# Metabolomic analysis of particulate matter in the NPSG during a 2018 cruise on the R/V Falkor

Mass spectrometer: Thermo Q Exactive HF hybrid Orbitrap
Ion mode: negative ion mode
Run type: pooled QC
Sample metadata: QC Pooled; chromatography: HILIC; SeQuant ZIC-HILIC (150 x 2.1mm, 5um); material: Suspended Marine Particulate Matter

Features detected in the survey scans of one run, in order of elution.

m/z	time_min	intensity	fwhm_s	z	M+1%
705.798	21.31	5.0e5	11	-	-
727.785	21.31	3.7e5	4	-	-
485.855	21.31	3.5e5	22	-	-
622.295	21.31	3.4e5	20	-	-
185.971	21.31	3.3e5	30	-	-
823.411	21.31	2.5e5	9	-	-
398.813	21.31	1.7e5	6	-	-
150.066	21.33	6.7e5	10	-	-
123.055	21.33	6.5e5	5	-	-
111.055	21.33	6.5e5	9	-	-
97.040	21.33	6.5e5	11	-	-
108.019	21.33	6.2e5	7	-	-
82.040	21.33	5.8e5	14	-	-
118.040	21.33	5.7e5	9	-	-
704.106	21.33	5.6e5	13	-	-
81.045	21.33	5.6e5	14	-	-
124.051	21.33	5.6e5	11	-	-
121.040	21.33	5.5e5	9	-	-
133.051	21.33	5.2e5	18	-	-
98.024	21.33	5.1e5	11	-	-
782.075	21.33	5.1e5	36	-	-
175.062	21.33	5.0e5	4	-	-
159.067	21.33	4.9e5	11	-	-
674.268	21.33	4.9e5	38	-	-
610.825	21.33	4.6e5	31	-	-
816.084	21.33	4.6e5	4	-	-
523.859	21.33	4.5e5	19	-	-
157.051	21.33	4.4e5	6	-	-
814.234	21.33	4.3e5	13	-	-
227.320	21.33	4.2e5	41	-	-
147.067	21.33	4.0e5	10	-	-
75.008	21.33	3.9e5	11	-	-
116.024	21.33	3.5e5	9	-	-
675.279	21.33	3.4e5	15	-	-
885.695	21.33	3.4e5	7	-	-
133.040	21.33	3.3e5	8	-	-
123.017	21.33	3.3e5	11	-	-
164.046	21.33	3.0e5	10	-	-
90.009	21.33	2.9e5	8	-	-
111.019	21.33	2.3e5	13	-	-
527.330	21.34	6.6e5	26	-	-
760.092	21.34	4.9e5	15	-	-
622.795	21.34	4.3e5	14	-	-
692.783	21.34	3.5e5	40	-	-
810.071	21.34	2.9e5	8	-	-
728.759	21.34	2.5e5	12	-	-
866.046	21.34	2.5e5	6	-	-
699.773	21.36	6.0e5	14	-	-
808.061	21.36	5.7e5	6	-	-
800.730	21.36	4.4e5	21	-	-
369.386	21.36	3.5e5	11	-	-
747.247	21.36	2.6e5	15	-	-
81.014	21.36	2.5e5	8	-	-
788.733	21.36	2.0e5	11	-	-
146.035	21.36	2.0e5	9	-	-
378.906	21.37	2.4e5	12	-	-
241.922	21.37	2.4e5	4	-	-
674.800	21.40	6.8e5	11	-	-
230.947	21.40	6.7e5	36	-	-
568.835	21.40	6.6e5	14	-	-
747.790	21.40	4.3e5	34	-	-
800.771	21.40	3.2e5	21	-	-
246.904	21.40	2.8e5	16	-	-
297.923	21.40	1.8e5	12	-	-
90.970	21.40	1.7e5	9	-	-
719.431	21.42	6.2e5	8	-	-
409.357	21.42	5.6e5	22	-	-
454.853	21.42	5.6e5	22	-	-
760.082	21.42	5.2e5	11	-	-
790.075	21.42	5.0e5	11	-	-
402.373	21.42	4.2e5	6	-	-
750.262	21.42	3.8e5	15	-	-
302.891	21.42	3.1e5	15	-	-
757.748	21.42	3.0e5	7	-	-
780.233	21.42	2.9e5	12	-	-
588.301	21.43	3.6e5	6	-	-
394.929	21.43	3.1e5	7	-	-
641.281	21.43	2.7e5	7	-	-
66.009	21.43	1.9e5	8	-	-
838.392	21.44	4.6e5	25	-	-
288.965	21.44	2.5e5	8	-	-
527.831	21.46	5.7e5	9	-	-
717.446	21.46	5.6e5	7	-	-
768.083	21.46	4.9e5	11	-	-
774.749	21.46	4.4e5	8	-	-
644.298	21.46	4.1e5	8	-	-
124.971	21.46	3.5e5	34	-	-
629.782	21.46	3.4e5	12	-	-
313.918	21.46	3.2e5	8	-	-
727.251	21.46	2.8e5	4	-	-
310.935	21.46	2.8e5	59	-	-
443.853	21.46	2.7e5	8	-	-
356.399	21.46	2.7e5	11	-	-
648.453	21.46	2.6e5	5	-	-
668.762	21.46	2.4e5	12	-	-
143.991	21.46	2.2e5	9	-	-
207.953	21.46	1.7e5	8	-	-
270.929	21.47	6.4e5	70	-	-
160.949	21.47	5.6e5	56	-	-
689.438	21.47	4.4e5	12	-	-
702.097	21.47	3.8e5	13	-	-
589.831	21.47	3.7e5	12	-	-
81.990	21.47	3.3e5	26	-	-
227.317	21.47	3.2e5	11	-	-
293.920	21.47	3.2e5	15	-	-
697.440	21.47	2.8e5	11	-	-
284.898	21.47	2.7e5	8	-	-
750.759	21.47	2.6e5	5	-	-
61.017	21.47	2.5e5	7	-	-
227.948	21.47	2.4e5	16	-	-
646.791	21.49	6.9e5	8	-	-
124.982	21.49	4.6e5	9	-	-
830.051	21.49	4.4e5	28	-	-
399.884	21.49	4.2e5	21	-	-
621.286	21.49	4.1e5	47	-	-
694.807	21.49	3.7e5	22	-	-
674.268	21.49	3.5e5	4	-	-
694.265	21.49	3.5e5	7	-	-
651.784	21.49	3.2e5	20	-	-
270.942	21.49	2.9e5	39	-	-
139.993	21.50	6.2e5	27	-	-
873.379	21.50	6.1e5	34	-	-
878.210	21.50	5.6e5	22	-	-
720.768	21.50	3.6e5	43	-	-
376.907	21.50	3.0e5	8	-	-
545.820	21.50	2.5e5	6	-	-
171.067	21.50	2.4e5	4	-	-
179.986	21.50	1.8e5	4	-	-
143.107	21.50	1.5e5	8	-	-
773.249	21.50	1.5e5	5	-	-
98.024	21.52	1.9e5	4	-	-
101.023	21.55	6.9e4	3	-	-
